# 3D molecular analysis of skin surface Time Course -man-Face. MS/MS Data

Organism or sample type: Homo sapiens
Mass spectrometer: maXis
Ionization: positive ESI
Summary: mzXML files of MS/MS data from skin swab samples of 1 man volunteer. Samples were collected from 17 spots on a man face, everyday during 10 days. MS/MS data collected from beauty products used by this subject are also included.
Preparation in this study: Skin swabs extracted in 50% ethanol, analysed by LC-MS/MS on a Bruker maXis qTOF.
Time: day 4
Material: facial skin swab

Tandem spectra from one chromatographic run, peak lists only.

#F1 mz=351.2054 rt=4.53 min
{"productMz": [351.2101, 349.1611, 259.2085, 273.2067, 298.1483, 297.1182, 313.2112, 307.0808, 249.8732, 324.0001], "height": [100, 28, 28, 24, 23, 22, 21, 20, 19, 19]}

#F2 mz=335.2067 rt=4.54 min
{"productMz": [333.1659, 231.0562, 156.0778, 299.1974, 167.0712, 253.0768, 168.0580, 225.1077, 95.0557, 264.9372], "height": [100, 49, 48, 44, 40, 38, 35, 35, 33, 33]}

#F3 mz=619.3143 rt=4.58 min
{"productMz": [457.2891, 591.2842, 458.2853, 617.5936, 521.3031, 201.1201, 344.1917, 552.2833, 562.3334, 199.1071], "height": [100, 70, 63, 59, 58, 57, 57, 57, 57, 56]}

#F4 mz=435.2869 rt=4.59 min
{"productMz": [255.2285, 433.2477, 432.2285, 339.1406, 291.1988, 301.1972, 121.0343, 199.1717, 365.1803, 366.7337], "height": [100, 69, 37, 35, 33, 32, 31, 30, 29, 29]}

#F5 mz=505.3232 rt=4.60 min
{"productMz": [503.3156, 265.1443, 341.1705, 145.0648, 466.3048, 277.1419, 169.0941, 279.1468, 471.3598, 156.0751], "height": [100, 84, 81, 79, 76, 75, 73, 71, 71, 70]}

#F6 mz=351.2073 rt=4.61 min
{"productMz": [349.1904, 123.1190, 197.0837, 305.1722, 170.1153, 311.1993, 267.1542, 236.1329, 295.1553, 235.1338], "height": [100, 77, 77, 77, 64, 64, 62, 59, 57, 39]}

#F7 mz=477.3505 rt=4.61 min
{"productMz": [250.1756, 475.2751, 143.0748, 364.6898, 319.1636, 366.1812, 458.2427, 392.1830, 349.6559, 385.2010], "height": [100, 85, 51, 48, 42, 41, 40, 39, 37, 37]}

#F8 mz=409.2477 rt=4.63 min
{"productMz": [407.2524, 373.1808, 225.9117, 139.0480, 110.0746, 289.0870, 242.9127, 338.1081, 363.3004, 389.2761], "height": [100, 30, 23, 22, 20, 20, 20, 20, 19, 19]}

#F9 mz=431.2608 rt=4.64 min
{"productMz": [429.2487, 313.3592, 233.1119, 292.1577, 373.2038, 416.2907, 414.2505, 110.0704, 114.0545, 233.1363], "height": [100, 48, 43, 43, 40, 40, 38, 36, 36, 36]}

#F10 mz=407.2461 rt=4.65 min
{"productMz": [407.2455, 357.2229, 226.1122, 241.0705, 197.1295, 224.8570, 352.2104, 368.2947, 139.0470, 405.2156], "height": [100, 61, 55, 47, 45, 45, 44, 42, 41, 41]}

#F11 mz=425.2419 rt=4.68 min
{"productMz": [377.9562, 196.2253, 423.2989, 205.1999, 423.2409, 189.1281, 406.2168, 379.1101, 247.0937, 323.7174], "height": [100, 98, 98, 96, 96, 94, 91, 79, 77, 77]}

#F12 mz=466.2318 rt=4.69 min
{"productMz": [332.9388, 222.1109, 130.0765, 435.2844, 246.9561, 400.4250, 446.1520, 463.2432, 221.0828, 445.2444], "height": [100, 87, 81, 81, 75, 74, 74, 74, 70, 70]}
